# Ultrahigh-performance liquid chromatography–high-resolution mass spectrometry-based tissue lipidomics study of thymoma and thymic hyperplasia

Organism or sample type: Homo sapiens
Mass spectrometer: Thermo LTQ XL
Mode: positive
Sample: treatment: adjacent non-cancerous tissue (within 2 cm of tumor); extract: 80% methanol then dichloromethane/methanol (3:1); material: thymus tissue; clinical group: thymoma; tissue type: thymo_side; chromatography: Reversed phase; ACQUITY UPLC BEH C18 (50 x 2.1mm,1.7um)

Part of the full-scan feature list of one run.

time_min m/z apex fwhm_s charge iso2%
16.72 120.101 2.2e3 10 - -
16.72 895.811 2.1e3 8 - -
16.72 802.761 1.7e3 6 - -
16.72 178.159 1.4e3 5 - -
16.74 851.773 5.3e3 8 - -
16.74 841.664 5.0e3 15 1 -
16.74 867.679 4.0e3 9 1 -
16.74 794.696 2.6e3 12 - -
16.74 795.698 2.1e3 9 - -
16.74 465.375 1.6e3 9 - -
16.76 100.090 4.6e3 7 - -
16.76 948.856 3.8e3 45 - -
16.76 797.723 3.2e3 6 - -
16.76 940.812 2.8e3 15 - -
16.76 875.765 2.5e3 10 - -
16.76 279.152 2.5e3 23 - -
16.76 402.392 2.4e3 8 - -
16.76 360.309 2.3e3 13 - -
16.76 284.294 2.1e3 24 - -
16.76 154.072 1.9e3 7 - -
16.76 753.713 1.8e3 14 - -
16.78 929.836 3.2e3 11 - -
16.78 206.089 2.7e3 29 - -
16.78 877.785 2.2e3 9 - -
16.79 740.709 2.4e3 15 - -
16.79 129.065 2.1e3 11 - -
16.79 894.701 1.9e3 7 - -
16.79 803.650 1.8e3 9 - -
16.79 315.379 1.6e3 6 - -
16.81 794.579 4.2e3 42 - -
16.81 344.227 2.0e3 28 - -
16.81 722.737 2.0e3 9 - -
16.81 260.222 1.8e3 12 - -
16.83 787.675 5.7e3 14 1 -
16.83 874.761 5.3e3 9 - -
16.83 847.815 3.8e3 7 - -
16.84 980.843 5.2e3 10 - -
16.84 734.735 5.0e3 5 1 -
16.84 821.766 4.7e3 8 - -
16.84 848.798 4.6e3 19 - -
